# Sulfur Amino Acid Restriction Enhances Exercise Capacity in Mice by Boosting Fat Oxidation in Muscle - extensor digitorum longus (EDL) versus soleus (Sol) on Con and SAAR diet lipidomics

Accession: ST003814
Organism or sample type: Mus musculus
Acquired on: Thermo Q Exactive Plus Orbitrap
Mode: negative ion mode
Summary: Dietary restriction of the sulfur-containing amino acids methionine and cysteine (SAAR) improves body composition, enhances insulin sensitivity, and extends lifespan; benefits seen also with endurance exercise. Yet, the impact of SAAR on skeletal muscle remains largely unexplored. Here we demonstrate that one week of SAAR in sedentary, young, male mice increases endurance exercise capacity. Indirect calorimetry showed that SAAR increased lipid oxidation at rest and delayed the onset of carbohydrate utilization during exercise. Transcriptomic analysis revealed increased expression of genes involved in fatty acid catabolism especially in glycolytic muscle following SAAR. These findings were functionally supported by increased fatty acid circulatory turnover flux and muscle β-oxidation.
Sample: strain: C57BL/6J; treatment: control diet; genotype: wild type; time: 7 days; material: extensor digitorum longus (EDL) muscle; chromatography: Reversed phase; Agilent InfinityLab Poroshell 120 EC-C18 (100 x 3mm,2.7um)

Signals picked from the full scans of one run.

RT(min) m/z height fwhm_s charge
19.78 495.442 1.0e5 49 -
19.81 942.741 5.8e5 13 1
19.81 355.177 9.8e4 75 -
19.83 591.609 2.5e5 14 1
19.83 292.025 1.1e5 71 -
19.85 224.986 1.0e5 113 -
19.88 903.722 1.2e5 6 -
19.90 865.707 7.5e5 8 1
19.90 939.722 6.8e5 10 -
19.90 941.729 4.3e5 11 -
19.90 889.751 2.9e5 10 1
19.90 963.767 2.6e5 10 1
19.90 773.812 1.2e5 36 -
19.90 340.212 1.1e5 80 -
19.92 965.737 3.0e5 10 1
19.92 217.108 1.7e5 56 -
19.92 329.234 1.0e5 95 -
19.95 365.268 5.2e5 74 -
19.95 215.129 3.8e5 73 -
19.95 241.145 2.0e5 73 -
19.95 395.228 1.5e5 43 -
19.95 214.145 1.4e5 48 -
19.95 989.781 1.3e5 11 1
19.95 241.181 1.3e5 96 -
19.95 227.165 1.3e5 73 -
19.95 415.234 1.2e5 82 -
19.95 680.979 1.1e5 98 -
19.95 443.229 1.1e5 43 -
19.95 371.208 1.1e5 77 -
19.95 255.160 1.0e5 68 -
19.97 337.236 7.8e5 70 -
19.97 285.207 3.9e5 75 -
19.97 243.160 3.6e5 75 -
19.97 257.140 3.3e5 77 -
19.97 241.108 3.2e5 70 -
19.97 341.109 3.1e5 48 -
19.97 329.161 2.7e5 52 -
19.97 748.988 1.5e5 34 -
19.97 275.150 1.5e5 31 -
19.97 447.224 1.4e5 60 -
19.97 445.244 1.2e5 77 -
19.97 465.236 1.2e5 39 -
19.97 505.266 1.2e5 41 -
19.97 433.245 1.2e5 34 -
19.97 523.276 1.1e5 8 -
19.97 207.031 1.1e5 82 -
19.97 453.395 1.1e5 92 -
19.97 339.291 1.1e5 36 -
19.97 421.188 1.1e5 8 -
19.97 725.642 1.1e5 17 -
19.97 429.213 1.0e5 36 -
19.97 405.287 1.0e5 54 -
19.97 385.187 1.0e5 38 -
19.97 477.270 1.0e5 34 -
19.99 915.766 8.1e5 11 1
19.99 249.150 5.3e5 45 1
19.99 391.198 1.4e5 38 -
19.99 297.171 1.1e5 77 -
19.99 724.486 1.1e5 43 -
19.99 347.135 1.0e5 71 -
19.99 519.279 9.9e4 32 -
20.02 431.229 2.1e5 68 -
20.02 449.293 1.8e5 36 -
20.02 271.192 1.7e5 75 -
20.02 405.214 1.5e5 29 -
20.02 449.240 1.4e5 41 -
20.02 430.341 1.3e5 35 -
20.02 493.267 1.3e5 29 -
20.02 209.067 1.2e5 38 -
20.02 965.782 1.2e5 14 -
20.02 419.229 1.1e5 24 -
20.04 431.337 4.4e5 35 1
20.04 215.093 4.4e5 77 -
20.04 299.187 2.7e5 75 -
20.04 317.161 2.2e5 46 -
20.04 387.203 2.0e5 49 -
20.04 271.155 1.8e5 75 -
20.04 223.134 1.6e5 77 -
20.04 338.240 1.6e5 67 -
20.04 509.315 1.3e5 43 -
20.04 366.271 1.3e5 46 -
20.04 341.234 1.3e5 91 -
20.04 250.145 1.3e5 163 -
20.04 479.251 1.3e5 53 -
20.04 253.093 1.2e5 34 -
20.04 389.219 1.2e5 46 -
20.04 487.254 1.2e5 34 -
20.04 463.256 1.2e5 24 -
20.04 475.255 1.1e5 50 -
20.04 507.281 1.1e5 20 -
20.04 421.209 1.1e5 20 -
20.04 407.193 1.1e5 34 -
20.04 473.240 1.0e5 82 -
20.04 363.252 1.0e5 75 -
20.04 235.134 1.0e5 22 -
20.06 761.661 6.0e5 7 1
20.06 201.113 4.3e5 75 -
20.06 229.145 3.2e5 70 -
20.06 605.624 3.2e5 28 -
20.06 227.129 1.8e5 75 -
